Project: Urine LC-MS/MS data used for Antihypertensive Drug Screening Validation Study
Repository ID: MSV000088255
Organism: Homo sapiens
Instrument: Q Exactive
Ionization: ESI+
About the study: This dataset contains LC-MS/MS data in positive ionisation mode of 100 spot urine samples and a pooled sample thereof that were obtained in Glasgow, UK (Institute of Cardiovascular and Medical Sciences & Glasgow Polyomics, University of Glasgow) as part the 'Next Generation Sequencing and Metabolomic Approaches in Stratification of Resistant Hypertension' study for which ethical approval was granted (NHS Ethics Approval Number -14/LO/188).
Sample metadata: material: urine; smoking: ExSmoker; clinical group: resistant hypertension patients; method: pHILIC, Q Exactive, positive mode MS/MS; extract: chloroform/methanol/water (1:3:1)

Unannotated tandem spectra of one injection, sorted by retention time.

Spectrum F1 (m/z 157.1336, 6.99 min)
55.055 6
70.065 56
72.081 12
73.075 5
88.075 7
96.081 34
113.107 100
114.091 24
142.913 6
143.016 5

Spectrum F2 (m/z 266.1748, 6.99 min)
53.039 4
79.054 5
87.044 4
91.054 2
107.049 100
132.102 19
135.081 30
266.175 27

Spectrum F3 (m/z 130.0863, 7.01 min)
58.066 16
67.054 2
73.028 9
84.081 42
94.065 6
95.049 5
112.076 100
130.087 46

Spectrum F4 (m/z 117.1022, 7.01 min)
72.045 60
74.097 100
100.075 58
117.103 24

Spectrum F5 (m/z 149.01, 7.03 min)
62.929 54
73.065 2
121.967 4
125.998 100

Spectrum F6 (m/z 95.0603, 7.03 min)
53.998 100
54.034 90
57.998 2
95.060 17

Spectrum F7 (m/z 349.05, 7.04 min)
152.062 7
167.072 20
168.080 26
178.065 16
180.081 45
183.068 8
196.075 100
198.091 28
224.070 31
225.079 19
226.085 88
269.090 48
306.043 6
349.052 19

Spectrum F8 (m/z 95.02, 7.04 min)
53.998 100
54.034 97
55.042 2
67.029 4
68.050 2

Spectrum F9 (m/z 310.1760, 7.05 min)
56.050 4
83.060 6
84.044 65
91.054 40
129.065 13
130.050 100
136.075 14
147.077 11
247.108 4
248.091 6
265.120 12

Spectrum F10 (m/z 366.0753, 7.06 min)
167.072 35
168.080 23
180.081 28
183.068 10
196.075 96
197.084 11
198.091 34
224.069 37
225.079 8
226.085 100
268.080 7
269.090 65
306.043 7
349.052 61

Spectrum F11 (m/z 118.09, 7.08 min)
58.066 100
59.073 43
100.075 6

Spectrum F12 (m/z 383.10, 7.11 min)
165.139 11
167.074 6
168.082 12
180.081 19
193.135 17
196.075 50
198.091 14
224.070 32
225.080 21
226.088 78
269.091 29
306.043 10
313.179 6
349.052 100

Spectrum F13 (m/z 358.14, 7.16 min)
96.044 25
121.010 12
140.016 82
149.006 16
166.032 64
182.027 12
184.042 5
208.044 100
225.070 17
253.064 12
271.074 32
295.072 20
313.084 22
313.173 4

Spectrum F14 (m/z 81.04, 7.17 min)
53.998 44
54.034 100

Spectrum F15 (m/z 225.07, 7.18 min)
89.060 3
125.071 3
152.100 2
153.065 3
167.072 2
168.076 24
169.083 3
179.068 3
180.077 8
181.085 29
196.075 9
197.079 67
208.161 2
225.073 100

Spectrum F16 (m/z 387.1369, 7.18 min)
58.065 2
65.039 6
105.070 3
109.010 66
117.057 3
150.037 55
178.031 100
192.047 3
207.060 3
296.076 11
298.087 3
356.097 6
387.135 7

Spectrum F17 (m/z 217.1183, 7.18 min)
53.003 6
56.050 12
70.065 40
84.045 100
97.065 28
112.076 86
129.102 14
130.050 35
144.101 12
157.098 15
158.081 12
171.114 10
175.108 10
208.804 7

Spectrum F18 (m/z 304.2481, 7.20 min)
53.003 4
55.054 13
69.070 78
111.116 100
199.169 14
248.763 2

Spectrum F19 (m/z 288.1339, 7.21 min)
84.044 3
130.050 4
152.062 4
165.071 2
167.072 10
179.072 4
180.081 100
181.089 2
182.097 16
208.076 5
210.092 26
253.098 16
254.083 24

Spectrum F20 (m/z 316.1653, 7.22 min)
152.062 3
165.069 3
167.072 13
179.073 4
180.081 100
182.097 17
208.076 6
210.092 47
236.070 2
253.098 31
254.083 35

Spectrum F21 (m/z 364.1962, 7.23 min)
53.039 7
67.054 12
79.054 11
81.070 12
85.029 19
91.054 31
93.070 71
95.013 14
95.085 33
105.070 10
107.086 100
135.117 100
141.018 26
153.128 71

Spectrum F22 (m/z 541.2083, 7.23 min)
152.062 5
165.071 3
167.072 13
178.065 2
179.073 4
180.081 100
181.089 3
182.097 16
208.076 5
210.092 42
253.098 27
254.083 29

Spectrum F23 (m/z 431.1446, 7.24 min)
152.062 4
165.071 4
167.072 2
179.073 15
180.081 79
192.080 11
193.089 27
194.096 100
212.108 5
237.103 5
238.086 13
255.112 46
256.096 32

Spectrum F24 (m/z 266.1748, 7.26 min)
53.039 4
79.054 5
84.045 2
87.044 5
91.054 3
107.049 100
130.050 3
132.102 20
135.081 31
266.176 29

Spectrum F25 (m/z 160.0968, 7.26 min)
57.034 4
68.050 4
69.033 26
70.065 29
86.060 25
96.081 8
98.060 100
98.097 5
112.076 4
124.076 17
142.086 88
160.097 44

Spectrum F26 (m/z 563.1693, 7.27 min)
58.065 4
65.039 6
109.010 67
117.057 5
123.044 4
150.037 62
178.031 100
207.060 5
296.072 9
298.087 5
356.097 4
387.135 14
532.125 4
563.167 11

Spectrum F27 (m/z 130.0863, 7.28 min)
58.066 17
67.054 6
73.028 8
84.081 47
94.065 7
95.049 3
112.076 100
130.087 44

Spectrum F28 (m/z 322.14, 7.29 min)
55.998 4
62.929 43
98.123 5
111.044 5
137.997 5
152.071 5
185.077 5
187.882 100
207.837 5
258.945 6
276.814 49
298.953 10
299.832 30

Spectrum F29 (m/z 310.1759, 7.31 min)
56.050 4
83.061 6
84.044 65
85.029 6
91.054 41
101.071 3
129.065 13
130.050 100
136.075 12
147.077 9
247.108 6
248.091 7
265.120 15

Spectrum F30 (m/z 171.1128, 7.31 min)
55.054 4
57.057 10
72.045 14
84.044 14
84.081 11
89.071 7
108.080 8
112.076 16
125.070 6
125.108 100
130.050 10
130.087 8
153.103 4
171.113 73

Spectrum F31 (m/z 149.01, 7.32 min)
59.049 4
62.929 42
107.988 3
109.938 2
121.065 10
121.967 8
125.997 100

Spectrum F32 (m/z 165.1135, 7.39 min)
66.034 33
83.060 10
107.060 100
124.087 64
148.087 69
165.113 32

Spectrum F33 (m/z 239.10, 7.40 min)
64.928 46
69.059 5
69.066 5
118.058 6
191.878 100
192.883 9
193.134 48
194.042 12
214.895 28
215.899 31
239.098 70

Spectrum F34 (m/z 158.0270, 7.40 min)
70.065 3
70.995 5
72.080 8
74.096 2
80.049 1
84.080 2
85.011 2
98.097 2
112.022 25
112.076 1
113.029 64
117.103 2
140.016 6
158.027 100

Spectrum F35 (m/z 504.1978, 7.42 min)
103.039 11
167.074 2
168.082 5
180.081 19
195.069 10
196.075 17
197.084 28
208.076 3
223.062 5
225.079 34
238.085 28
240.101 21
283.109 100
283.141 2

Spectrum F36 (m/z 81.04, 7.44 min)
53.998 37
54.034 100

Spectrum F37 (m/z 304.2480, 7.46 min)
53.002 5
55.054 14
69.070 76
85.029 6
91.054 3
111.116 100
130.066 17
199.169 10

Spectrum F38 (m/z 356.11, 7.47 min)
179.073 13
180.081 61
190.066 8
191.074 23
192.083 7
223.046 23
224.054 100
234.077 43
248.054 16
250.071 17
267.059 31
293.073 38
310.099 36
311.085 48

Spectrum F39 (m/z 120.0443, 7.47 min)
60.043 4
65.039 59
92.050 100
120.044 68

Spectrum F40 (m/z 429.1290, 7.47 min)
167.072 13
179.073 6
180.081 100
182.097 16
208.075 9
210.092 54
253.098 27
254.082 21

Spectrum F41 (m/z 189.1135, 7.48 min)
62.982 7
64.927 15
66.034 47
80.949 3
106.905 4
107.060 100
123.965 6
139.167 3
148.087 50
189.113 73

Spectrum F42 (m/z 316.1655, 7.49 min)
152.063 4
165.071 3
167.072 12
179.073 4
180.081 100
181.089 3
182.097 17
208.075 6
210.092 42
236.070 2
253.098 34
254.083 30
271.108 2

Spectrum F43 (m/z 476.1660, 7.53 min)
167.072 4
168.080 3
180.081 27
195.069 10
196.075 17
197.084 40
208.076 8
223.062 4
225.079 35
238.085 30
240.101 31
283.109 100
326.320 3
398.468 3

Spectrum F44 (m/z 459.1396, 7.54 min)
167.072 6
168.080 10
180.081 23
195.069 15
196.075 22
197.084 40
208.076 9
209.084 3
223.062 6
225.079 34
238.085 31
239.096 3
240.101 34
283.109 100

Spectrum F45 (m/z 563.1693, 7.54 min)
65.039 7
91.054 3
109.010 63
117.057 8
123.044 3
136.023 2
150.037 65
178.031 100
296.076 4
298.092 7
356.097 4
387.135 11
532.134 3
563.163 15

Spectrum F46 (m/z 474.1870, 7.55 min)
152.062 2
167.072 13
179.073 3
180.081 100
181.090 5
182.097 20
208.075 10
210.091 65
253.098 49
254.082 16
295.108 5

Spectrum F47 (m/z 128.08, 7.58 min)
57.045 36
82.065 23
86.060 23
86.097 12
128.082 100

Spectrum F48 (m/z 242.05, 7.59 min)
70.029 3
82.967 3
93.057 4
109.052 26
110.060 37
111.143 3
112.022 3
137.006 5
140.016 5
148.039 4
154.032 36
182.027 100
196.044 5
224.039 12

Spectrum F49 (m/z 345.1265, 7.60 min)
58.065 5
65.039 5
93.070 3
109.010 50
150.037 46
178.031 100
209.073 4
220.097 4
314.084 5
345.127 10

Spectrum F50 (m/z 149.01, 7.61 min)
62.929 49
73.065 5
121.965 6
125.998 100
149.014 36

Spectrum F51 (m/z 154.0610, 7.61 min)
68.013 48
69.045 7
95.024 65
112.051 57
136.050 32
154.061 100

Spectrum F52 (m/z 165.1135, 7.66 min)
66.034 40
83.060 14
107.060 100
124.087 65
137.108 3
148.087 60
155.899 2
165.113 40

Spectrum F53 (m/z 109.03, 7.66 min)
62.990 100
65.006 43
69.056 5
109.032 46

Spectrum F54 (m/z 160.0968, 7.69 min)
55.055 7
58.065 6
68.050 12
70.065 8
72.081 5
85.894 5
86.060 36
96.081 24
100.075 61
114.091 13
142.086 100
160.097 32

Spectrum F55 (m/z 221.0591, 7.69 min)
57.034 26
58.029 8
58.995 34
76.021 55
88.039 9
105.001 12
105.033 8
117.054 81
118.032 6
122.027 100
130.050 7
164.038 40
179.048 7
180.088 10

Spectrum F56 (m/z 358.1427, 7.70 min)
96.044 20
121.010 11
133.052 8
140.016 90
149.006 20
166.032 72
182.027 11
184.042 7
208.044 100
225.070 20
253.063 8
271.073 40
295.073 15
313.084 24

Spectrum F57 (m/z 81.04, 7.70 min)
53.998 38
54.034 100

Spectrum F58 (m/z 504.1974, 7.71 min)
167.072 2
168.082 6
180.081 18
195.069 7
196.074 11
197.084 28
208.076 2
224.071 2
225.079 19
238.085 23
239.092 3
240.101 22
283.109 100

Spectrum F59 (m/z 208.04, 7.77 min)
90.063 3
121.010 23
122.060 2
124.051 3
133.052 4
149.005 27
149.030 2
152.062 5
166.032 41
167.056 12
179.073 8
180.081 100
208.042 28

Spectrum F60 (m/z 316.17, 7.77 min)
96.044 15
142.012 37
143.016 23
167.073 11
168.027 11
169.032 18
180.080 100
182.096 16
210.037 14
210.091 33
211.041 38
253.097 27
254.081 27
274.073 10

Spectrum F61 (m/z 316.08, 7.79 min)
96.044 25
97.048 14
142.013 44
143.016 41
168.028 16
169.031 28
180.081 100
182.096 16
210.038 16
210.091 35
211.041 44
253.098 32
254.083 36
274.074 15

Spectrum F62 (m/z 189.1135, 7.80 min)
64.927 8
66.034 43
107.060 100
148.087 38
189.112 72

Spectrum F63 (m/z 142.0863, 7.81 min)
56.050 6
68.050 81
70.065 3
96.081 60
114.055 3
142.087 100

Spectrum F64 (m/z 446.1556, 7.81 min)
71.013 4
85.029 5
138.166 4
165.071 19
167.072 19
180.081 85
182.097 18
192.080 7
208.076 25
210.092 73
212.783 3
253.098 100
386.126 39
429.131 4

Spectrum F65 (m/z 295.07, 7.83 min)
53.039 3
94.065 10
96.044 4
97.010 6
121.010 22
126.996 3
133.052 20
138.037 4
140.016 17
149.006 32
166.032 94
167.017 3
180.081 3
208.041 100

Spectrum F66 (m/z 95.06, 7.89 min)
53.998 100
54.034 74
68.050 11
95.060 66

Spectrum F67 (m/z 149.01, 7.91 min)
62.929 48
73.065 5
121.065 7
121.967 3
125.997 100
149.014 21

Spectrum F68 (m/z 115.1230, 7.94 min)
55.054 37
57.057 8
72.081 100
74.097 14
98.096 4
115.123 6

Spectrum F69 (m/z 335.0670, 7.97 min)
62.071 2
152.032 10
195.237 2
202.071 3
204.009 11
206.023 23
247.053 9
248.035 9
293.056 9
335.069 100

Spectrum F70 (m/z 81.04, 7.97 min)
53.998 37
54.034 100

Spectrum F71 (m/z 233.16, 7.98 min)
57.034 4
60.081 4
85.029 100
86.031 53
173.081 8
174.084 7
233.157 50

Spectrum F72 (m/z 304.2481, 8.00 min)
53.003 6
55.055 13
69.070 67
83.085 4
84.044 6
103.055 3
111.116 100
130.066 50
147.077 5
199.169 12

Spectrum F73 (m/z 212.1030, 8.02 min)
56.050 5
58.065 16
68.049 6
72.081 15
83.060 22
90.092 9
96.068 9
97.076 5
109.076 24
123.012 14
124.087 100
166.098 27
170.092 22
194.092 7

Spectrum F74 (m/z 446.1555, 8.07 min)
85.029 3
165.070 5
167.074 18
180.081 11
181.064 3
181.090 4
182.097 11
195.069 4
207.069 3
208.075 24
209.084 8
210.091 73
253.098 100
429.130 6

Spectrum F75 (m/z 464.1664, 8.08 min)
152.062 3
167.074 6
179.073 3
180.081 100
182.097 15
210.091 20
253.098 46
254.082 16

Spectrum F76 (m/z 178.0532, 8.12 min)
55.934 4
61.011 8
64.927 6
73.010 27
86.060 19
90.037 6
90.060 4
110.089 5
118.032 100
119.016 41
133.032 5

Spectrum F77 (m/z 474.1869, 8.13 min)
165.071 5
167.072 18
180.081 11
181.064 3
181.089 4
182.097 8
192.080 3
193.089 3
195.069 4
208.076 29
209.085 7
210.092 77
253.098 100
429.131 8

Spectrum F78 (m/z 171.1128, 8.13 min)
57.057 9
68.050 6
72.045 7
81.045 7
84.081 10
89.071 4
95.060 34
96.068 89
97.076 21
108.081 7
125.071 68
125.108 100
154.087 3
171.113 74

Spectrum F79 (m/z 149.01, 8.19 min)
59.049 4
62.929 47
73.065 4
91.054 3
121.064 37
121.967 5
123.156 3
125.998 100
141.985 3

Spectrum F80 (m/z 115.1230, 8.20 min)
55.054 37
57.057 8
72.081 100
74.096 15
98.096 4
115.123 7

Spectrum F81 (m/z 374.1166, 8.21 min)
165.071 26
167.072 31
180.081 100
191.074 25
192.080 42
193.087 38
194.096 13
210.091 53
223.047 20
224.051 38
234.076 42
248.054 22
250.071 30
293.075 31

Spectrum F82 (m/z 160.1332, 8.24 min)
55.055 5
56.050 2
56.947 2
58.066 31
59.049 3
59.073 11
60.081 36
72.081 2
100.075 36
142.087 5
160.133 100

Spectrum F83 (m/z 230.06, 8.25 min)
58.065 5
70.065 28
71.069 5
93.866 2
117.118 3
142.087 3
143.089 13
148.087 4
177.029 3
189.039 100

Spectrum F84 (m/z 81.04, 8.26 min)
53.998 38
54.034 100

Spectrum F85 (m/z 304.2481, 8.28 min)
53.003 5
55.055 11
69.070 74
83.086 3
111.117 100
199.168 12

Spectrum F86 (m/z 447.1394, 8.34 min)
165.071 12
167.072 24
180.081 69
182.097 6
191.074 12
192.080 15
208.076 16
209.081 11
210.091 100
211.094 18
236.070 9
253.098 52
254.079 8
254.105 17

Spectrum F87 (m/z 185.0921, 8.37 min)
58.029 2
70.065 12
72.081 2
98.060 100
144.065 93

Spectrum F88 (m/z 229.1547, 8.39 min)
58.065 10
59.073 2
60.081 5
68.050 3
70.065 65
96.081 8
114.055 4
114.091 2
124.075 2
142.087 26
229.153 100

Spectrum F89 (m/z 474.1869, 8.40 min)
165.071 5
167.072 21
180.081 10
181.089 5
182.097 9
190.064 3
192.080 4
193.089 4
195.069 8
208.076 39
209.085 11
210.092 84
253.098 100
429.131 16

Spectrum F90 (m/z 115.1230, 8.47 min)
55.054 36
57.057 8
72.081 100
74.096 17
98.096 5
115.123 5

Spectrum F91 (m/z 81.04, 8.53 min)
53.998 41
54.034 100
